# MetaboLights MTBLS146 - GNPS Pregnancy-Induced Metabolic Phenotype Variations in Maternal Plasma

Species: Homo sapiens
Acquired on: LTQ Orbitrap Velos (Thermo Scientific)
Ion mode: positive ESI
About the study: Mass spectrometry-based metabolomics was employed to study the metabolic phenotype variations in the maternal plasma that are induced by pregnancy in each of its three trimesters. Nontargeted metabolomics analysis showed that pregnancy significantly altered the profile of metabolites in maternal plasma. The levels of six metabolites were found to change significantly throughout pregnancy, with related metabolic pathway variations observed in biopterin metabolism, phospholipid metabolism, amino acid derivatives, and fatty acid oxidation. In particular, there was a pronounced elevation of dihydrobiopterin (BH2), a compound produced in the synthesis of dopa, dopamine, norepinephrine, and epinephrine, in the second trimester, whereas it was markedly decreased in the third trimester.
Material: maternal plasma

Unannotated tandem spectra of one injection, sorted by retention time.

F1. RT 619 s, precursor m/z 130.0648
* 70.0781,2
* 84.0969,100
* 86.1115,7
* 91.0909,13
* 102.1356,36
* 104.1071,6
* 113.0930,3

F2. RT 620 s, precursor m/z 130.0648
* 54.9240,1
* 74.0599,100
* 85.0699,15
* 86.1072,23
* 87.0983,76
* 94.1281,2
* 97.0303,6
* 98.0248,12
* 99.0952,13
* 100.0337,9
* 100.9960,5
* 103.0991,10
* 109.0840,6
* 121.0221,5

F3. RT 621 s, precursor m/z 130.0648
* 84.1158,100
* 86.0424,12
* 87.0125,33
* 99.1026,5
* 100.0704,3
* 113.1075,9
* 115.1304,1
* 126.0957,2

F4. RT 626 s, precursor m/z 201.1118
* 101.0956,4
* 111.0721,27
* 129.0702,84
* 145.0874,3
* 147.0569,5
* 155.0792,2
* 157.1048,2
* 159.1566,4
* 165.1509,2
* 169.0807,5
* 171.1666,2
* 173.1186,6
* 183.0999,100
* 186.1953,2

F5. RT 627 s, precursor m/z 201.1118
* 101.1044,5
* 111.0893,25
* 129.0895,87
* 145.1719,4
* 147.1668,9
* 153.1337,3
* 155.1723,3
* 157.0971,3
* 165.1265,2
* 169.0204,4
* 171.0245,2
* 173.0765,7
* 183.1286,100
* 184.1583,2

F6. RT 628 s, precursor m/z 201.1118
* 101.1247,5
* 111.0942,24
* 129.0861,86
* 145.1880,4
* 147.1688,6
* 153.1570,2
* 155.0827,3
* 159.1040,3
* 165.2058,2
* 169.1404,4
* 173.1444,6
* 174.1162,2
* 183.1034,100
* 184.0658,2

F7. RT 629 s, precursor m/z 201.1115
* 111.0893,28
* 129.0898,90
* 145.0938,4
* 153.1702,2
* 155.1563,2
* 157.0875,2
* 159.2043,6
* 165.1823,3
* 169.1050,7
* 171.0747,2
* 173.0934,8
* 174.1416,2
* 183.1034,100
* 184.0450,2

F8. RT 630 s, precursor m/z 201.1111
* 101.1391,3
* 111.0661,26
* 129.0475,87
* 145.1516,4
* 147.1604,6
* 155.1249,2
* 157.0663,3
* 159.1568,4
* 165.1423,4
* 169.0614,7
* 173.0898,6
* 174.1411,2
* 183.0759,100
* 184.0114,4

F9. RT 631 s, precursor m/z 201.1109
* 111.1055,27
* 129.0437,85
* 145.1331,3
* 147.0666,7
* 153.0839,2
* 155.1561,2
* 157.0663,3
* 159.1648,4
* 169.0482,7
* 171.0731,2
* 173.0963,8
* 174.1920,2
* 183.0745,100
* 184.1279,1

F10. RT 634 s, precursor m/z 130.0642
* 56.0356,2
* 60.0775,2
* 70.0715,8
* 72.0913,2
* 74.1050,18
* 84.0807,100
* 86.0159,17
* 87.0179,43
* 91.0834,2
* 98.1290,19
* 99.1372,10
* 101.0537,4
* 102.1303,31
* 112.0523,23

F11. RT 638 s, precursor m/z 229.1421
* 101.1296,2
* 111.1413,6
* 129.1036,32
* 147.0517,42
* 183.1635,2
* 185.0615,3
* 186.1455,3
* 187.2097,7
* 193.1082,11
* 197.1670,9
* 201.0822,5
* 202.1634,5
* 211.1155,100
* 212.0843,3

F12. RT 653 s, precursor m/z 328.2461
* 144.1102,2
* 149.1550,10
* 167.1530,14
* 185.1401,2
* 269.2479,100
* 282.1876,1
* 283.2403,2
* 285.2206,1
* 296.2351,1
* 300.3142,1
* 310.3325,3

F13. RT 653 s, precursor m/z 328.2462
* 107.1155,1
* 123.0924,1
* 144.1679,2
* 149.1325,11
* 167.1408,14
* 185.2289,2
* 269.2217,100
* 282.2051,1
* 283.1896,1
* 300.2235,1
* 310.3033,3
* 311.2455,1

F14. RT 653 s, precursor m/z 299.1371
* 211.1433,6
* 226.1551,10
* 238.1664,7
* 239.1440,16
* 240.1661,21
* 254.2063,16
* 255.2092,15
* 256.1828,7
* 257.2039,15
* 271.2031,100
* 272.2220,11
* 281.2549,10
* 282.2134,17
* 284.1849,28

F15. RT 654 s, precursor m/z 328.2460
* 144.1834,3
* 149.1373,11
* 167.1425,15
* 185.1063,2
* 200.1178,1
* 269.2199,100
* 282.2614,1
* 283.1875,2
* 285.1874,1
* 296.2491,2
* 300.1895,2
* 310.2804,5
* 311.2439,1

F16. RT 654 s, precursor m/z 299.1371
* 212.1772,7
* 226.1780,12
* 238.2184,7
* 239.2349,17
* 240.2025,23
* 254.2272,17
* 255.2653,15
* 256.2406,8
* 257.2502,16
* 271.2560,100
* 272.2547,11
* 281.2798,12
* 282.2330,16
* 284.2111,26

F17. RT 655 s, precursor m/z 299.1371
* 198.1252,7
* 225.1272,7
* 226.1271,11
* 239.1804,17
* 240.1752,22
* 254.2032,15
* 255.2156,18
* 256.2139,7
* 257.2184,18
* 271.2243,100
* 272.2110,11
* 281.2195,10
* 282.2009,15
* 284.2038,27

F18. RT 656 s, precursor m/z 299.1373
* 212.1646,8
* 226.1342,15
* 238.1855,7
* 239.1647,19
* 240.1666,23
* 254.2007,16
* 255.1988,21
* 256.2140,9
* 257.1693,18
* 271.2408,100
* 272.1953,11
* 281.2069,13
* 282.1909,17
* 284.1813,25

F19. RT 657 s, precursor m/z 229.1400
* 111.0253,8
* 129.0598,39
* 141.1419,5
* 145.0840,3
* 147.0047,46
* 159.1609,3
* 173.1683,3
* 183.1738,7
* 187.1419,11
* 193.1276,14
* 197.1851,11
* 201.1646,5
* 211.0638,100
* 212.0727,9

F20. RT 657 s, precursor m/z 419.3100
* 127.1260,39
* 149.0142,19
* 208.1476,3
* 266.2160,17
* 275.1687,100
* 293.2280,37
* 320.0871,5
* 350.2260,4
* 373.4020,4
* 375.2763,4
* 387.4294,5
* 391.2679,11
* 401.3700,28
* 402.2907,6

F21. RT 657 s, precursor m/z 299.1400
* 212.1880,8
* 225.1975,9
* 226.1854,15
* 239.2238,21
* 240.2025,25
* 254.2634,14
* 255.2433,22
* 256.2510,7
* 257.2661,21
* 271.2610,100
* 272.2257,12
* 281.2953,16
* 282.2376,18
* 284.2155,26

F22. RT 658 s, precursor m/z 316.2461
* 144.1818,2
* 146.0942,1
* 155.1328,18
* 215.2750,2
* 255.2058,1
* 256.2563,2
* 257.2368,100
* 258.2582,2
* 270.2373,4
* 271.1044,6
* 284.1687,3
* 288.2647,3
* 298.2514,12
* 299.2014,4

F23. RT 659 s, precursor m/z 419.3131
* 127.1298,41
* 148.9741,20
* 167.1564,2
* 218.9194,2
* 266.1589,10
* 275.1367,100
* 293.1959,35
* 320.1333,3
* 373.3993,2
* 375.3113,4
* 387.3577,7
* 391.2236,7
* 401.3179,21
* 402.2582,6

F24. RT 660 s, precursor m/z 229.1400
* 111.0757,5
* 129.0549,35
* 141.1712,5
* 147.0745,45
* 173.1305,5
* 183.1459,6
* 187.1091,18
* 193.1220,10
* 194.1460,6
* 197.0735,10
* 201.0339,10
* 211.1204,100
* 212.1198,8
* 214.1020,8

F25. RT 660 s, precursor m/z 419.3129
* 127.1203,45
* 149.0288,19
* 208.1886,4
* 266.2392,7
* 275.1574,100
* 293.2581,45
* 362.3798,3
* 375.2798,4
* 387.2020,7
* 389.2875,3
* 391.2163,9
* 400.4595,5
* 401.3474,25
* 402.3523,8

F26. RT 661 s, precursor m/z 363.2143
* 121.0889,11
* 241.2074,10
* 249.2113,9
* 251.2219,9
* 267.2310,28
* 269.2313,15
* 279.2141,8
* 281.2412,16
* 291.2430,18
* 297.2418,22
* 309.2534,61
* 315.2954,8
* 327.2481,100
* 345.2499,55

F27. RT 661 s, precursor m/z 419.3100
* 127.1340,45
* 149.0287,20
* 167.0214,4
* 208.1383,4
* 251.2559,3
* 266.2467,4
* 275.1263,100
* 293.2073,38
* 373.3846,3
* 375.3671,4
* 387.2401,5
* 391.2675,11
* 401.3316,28
* 402.2494,6

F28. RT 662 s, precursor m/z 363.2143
* 121.1261,12
* 241.2108,7
* 249.2529,9
* 251.2614,7
* 267.2716,26
* 269.2600,14
* 279.2318,8
* 281.2510,16
* 291.2900,16
* 297.2967,22
* 309.3144,59
* 315.3129,9
* 327.3055,100
* 345.3286,58

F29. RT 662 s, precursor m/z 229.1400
* 101.0952,4
* 111.0931,8
* 129.0418,33
* 147.0294,51
* 173.1183,5
* 183.1003,7
* 187.1120,10
* 193.1608,8
* 194.1274,4
* 197.1780,11
* 201.1591,9
* 211.1251,100
* 212.1230,9
* 214.1453,5

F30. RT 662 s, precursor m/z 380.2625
* 121.0347,6
* 139.0315,16
* 167.0365,70
* 181.0679,3
* 183.1219,5
* 209.0863,6
* 210.0874,77
* 279.2630,75
* 280.2056,100
* 280.9337,2
* 297.2051,6
* 336.3299,2
* 352.2622,2
* 362.2837,5

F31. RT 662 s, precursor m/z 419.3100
* 127.1415,44
* 148.9996,18
* 166.9739,4
* 208.2223,6
* 275.1647,100
* 293.2487,44
* 374.3841,4
* 375.2711,5
* 387.4268,9
* 391.2591,10
* 400.4834,8
* 401.3405,27
* 402.3170,7
* 410.1138,3

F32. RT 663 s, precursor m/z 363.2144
* 121.1243,11
* 241.2331,7
* 249.2558,8
* 251.2487,8
* 267.2469,25
* 269.3098,14
* 281.2595,16
* 291.2674,14
* 297.3704,20
* 299.3108,6
* 309.2785,57
* 315.2821,7
* 327.3278,100
* 345.3110,54

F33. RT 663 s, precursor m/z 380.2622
* 121.0071,5
* 139.0024,15
* 153.0106,3
* 167.0291,62
* 168.0433,2
* 181.0339,7
* 183.0335,5
* 209.0259,14
* 210.0337,100
* 279.1900,68
* 280.1910,90
* 297.1461,4
* 336.2803,3
* 362.3046,3

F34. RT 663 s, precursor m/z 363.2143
* 121.0959,11
* 241.2407,8
* 249.1862,8
* 251.2073,8
* 267.2700,31
* 269.2635,15
* 279.2677,7
* 281.2599,15
* 291.2796,17
* 297.2665,21
* 309.2891,63
* 315.3155,8
* 327.3003,100
* 345.2838,54

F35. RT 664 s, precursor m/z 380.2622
* 121.0075,3
* 135.0557,2
* 138.9745,10
* 153.0803,4
* 167.0244,35
* 181.0063,9
* 183.0124,2
* 209.1079,19
* 210.0544,100
* 279.1644,36
* 280.1986,47
* 297.1755,2
* 336.2902,2
* 362.3442,1

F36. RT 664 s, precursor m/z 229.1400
* 83.1183,5
* 111.0711,7
* 117.1261,5
* 129.0570,36
* 147.0097,47
* 173.1865,6
* 184.1155,4
* 187.1691,8
* 193.1109,13
* 194.2168,6
* 197.1246,7
* 201.0333,5
* 211.1548,100
* 212.1404,12

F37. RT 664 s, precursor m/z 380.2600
* 120.9616,3
* 135.0116,2
* 139.0094,8
* 153.0199,5
* 167.0377,21
* 181.0343,9
* 183.0097,1
* 209.0913,21
* 210.0639,100
* 279.1982,19
* 280.2233,29
* 297.2061,1
* 336.2719,2

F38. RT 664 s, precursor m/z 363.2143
* 121.1032,10
* 241.2013,9
* 249.1981,8
* 251.2326,8
* 267.2663,27
* 269.2411,15
* 279.2557,6
* 281.3463,18
* 291.2813,14
* 297.2890,19
* 309.2925,56
* 315.3250,6
* 327.3090,100
* 345.3280,56

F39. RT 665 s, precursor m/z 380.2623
* 121.0141,2
* 135.0648,2
* 139.0147,6
* 153.0150,5
* 167.0408,16
* 181.0487,9
* 209.1273,22
* 210.0645,100
* 211.0704,1
* 279.2232,13
* 280.2244,18
* 336.2953,2

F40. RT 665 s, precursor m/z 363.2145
* 121.1180,11
* 241.2397,8
* 249.2088,8
* 251.2708,7
* 267.2687,28
* 269.2708,14
* 279.2423,8
* 281.2531,16
* 291.2901,19
* 297.2916,22
* 309.3138,62
* 315.3094,7
* 327.3002,100
* 345.3137,63

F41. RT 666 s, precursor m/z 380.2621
* 121.0109,2
* 135.0408,2
* 139.0721,6
* 153.0231,5
* 167.0308,13
* 181.0504,10
* 209.0632,21
* 210.0943,100
* 211.0482,3
* 279.2271,10
* 280.2345,14
* 336.3049,2

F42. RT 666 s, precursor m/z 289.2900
* 88.1118,28
* 89.1121,2
* 106.1243,100
* 107.1083,7
* 271.3371,7

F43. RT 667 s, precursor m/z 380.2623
* 121.0141,2
* 135.0366,2
* 139.0336,5
* 153.0456,5
* 167.0658,11
* 181.0742,10
* 209.1442,22
* 210.0806,100
* 211.0546,3
* 279.2551,7
* 280.2547,11
* 336.3528,2

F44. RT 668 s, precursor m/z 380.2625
* 121.0156,2
* 135.0005,2
* 139.0216,5
* 153.0123,5
* 167.0112,10
* 181.0521,10
* 209.1164,23
* 210.0543,100
* 211.0351,2
* 279.2152,5
* 280.2074,9
* 336.2932,2

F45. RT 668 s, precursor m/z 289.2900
* 88.1149,27
* 89.1147,4
* 106.1242,100
* 107.1128,12

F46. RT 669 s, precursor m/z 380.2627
* 121.0161,2
* 135.0123,2
* 138.9745,5
* 153.0148,5
* 166.9875,9
* 181.0383,11
* 209.0720,24
* 210.0498,100
* 211.0695,2
* 279.1609,4
* 280.1854,7
* 336.2738,2
* 362.3140,1

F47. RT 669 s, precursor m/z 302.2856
* 103.1062,6
* 104.1180,20
* 131.1659,11
* 132.1203,56
* 150.1119,5
* 158.1464,7
* 173.1711,11
* 176.1654,5
* 183.1582,20
* 201.1631,100
* 202.1751,40
* 228.2315,9
* 246.2809,17
* 285.2604,21

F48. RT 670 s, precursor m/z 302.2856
* 103.0733,4
* 104.0949,15
* 131.1095,7
* 132.1043,44
* 150.1141,4
* 155.1148,5
* 158.1265,4
* 173.1260,12
* 183.1345,20
* 201.1342,100
* 202.1248,37
* 228.2174,8
* 246.2469,16
* 285.2370,36

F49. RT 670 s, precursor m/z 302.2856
* 104.0943,12
* 131.1428,6
* 132.1068,40
* 141.1162,4
* 155.1267,5
* 159.1931,4
* 173.1375,13
* 183.1660,22
* 201.1562,100
* 202.1283,36
* 219.1228,3
* 220.1777,4
* 246.2505,16
* 285.2115,38

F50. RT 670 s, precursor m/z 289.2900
* 106.1408,100
* 107.1356,7
* 226.2784,4

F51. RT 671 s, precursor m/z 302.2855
* 104.1031,12
* 131.1208,5
* 132.1182,41
* 141.1230,5
* 150.1312,4
* 155.1431,4
* 173.1397,12
* 183.1679,21
* 201.1771,100
* 202.1417,37
* 220.2127,4
* 228.2500,8
* 246.2826,18
* 285.2510,30

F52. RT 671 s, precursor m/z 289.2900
* 104.1424,13
* 107.1207,100
* 189.1688,6
* 195.1801,3
* 199.0783,3
* 201.2563,21
* 214.2572,4
* 215.2559,13
* 243.2011,6
* 246.1750,2
* 257.0304,6
* 258.2903,5
* 273.1561,2
* 274.2177,7

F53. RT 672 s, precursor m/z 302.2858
* 103.0855,6
* 104.0965,17
* 131.0888,11
* 132.0810,49
* 150.0864,5
* 155.1213,5
* 158.1472,7
* 173.0868,13
* 183.1252,21
* 201.1253,100
* 202.1212,43
* 228.2227,9
* 246.2454,19
* 285.2198,19

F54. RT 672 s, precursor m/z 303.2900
* 104.1376,27
* 132.1503,80
* 133.1537,6
* 150.1592,6
* 155.1694,6
* 158.1945,11
* 173.1707,14
* 176.1926,8
* 183.1878,24
* 184.1846,6
* 201.1726,100
* 202.1558,52
* 228.2367,9
* 246.2769,17

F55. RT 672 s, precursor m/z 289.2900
* 88.1020,39
* 89.0921,2
* 90.0215,1
* 102.1373,37
* 106.1128,65
* 107.1425,5
* 118.0621,2
* 119.0652,1
* 188.1593,1
* 189.1288,2
* 202.1688,3
* 215.2029,2
* 226.2881,5
* 271.3213,100

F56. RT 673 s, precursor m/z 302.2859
* 103.1275,9
* 104.1012,24
* 131.1055,17
* 132.1147,73
* 150.1959,7
* 155.1294,5
* 158.1630,10
* 173.1531,13
* 176.1568,9
* 183.1659,21
* 201.1610,100
* 202.1613,45
* 246.2926,17
* 285.3497,12

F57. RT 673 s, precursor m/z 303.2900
* 103.1413,13
* 131.1680,24
* 132.1364,100
* 133.1214,11
* 150.1335,8
* 158.1813,17
* 173.1622,12
* 176.1698,11
* 183.1711,18
* 201.1380,84
* 202.1460,56
* 203.1451,9
* 228.2629,8
* 246.2921,15

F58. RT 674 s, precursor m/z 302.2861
* 103.1017,13
* 104.0956,29
* 131.1292,21
* 132.1170,94
* 150.0911,7
* 155.1442,5
* 173.1500,15
* 176.1463,10
* 183.1704,22
* 201.1543,100
* 202.1635,43
* 228.2267,9
* 246.2375,18
* 285.2007,10

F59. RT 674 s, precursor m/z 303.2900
* 103.1388,15
* 104.1257,35
* 131.1577,27
* 132.1337,100
* 133.0919,12
* 150.1092,8
* 158.1299,16
* 173.1512,9
* 176.1468,13
* 183.1207,16
* 201.1421,73
* 202.1328,50
* 228.2205,7
* 246.2637,13

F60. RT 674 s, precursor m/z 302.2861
* 103.0974,14
* 104.0688,33
* 131.1100,25
* 132.0890,98
* 150.0745,8
* 158.1422,15
* 173.1319,12
* 176.1220,11
* 183.1327,21
* 201.1115,100
* 202.1158,42
* 228.2074,10
* 246.2453,16
* 285.3380,8
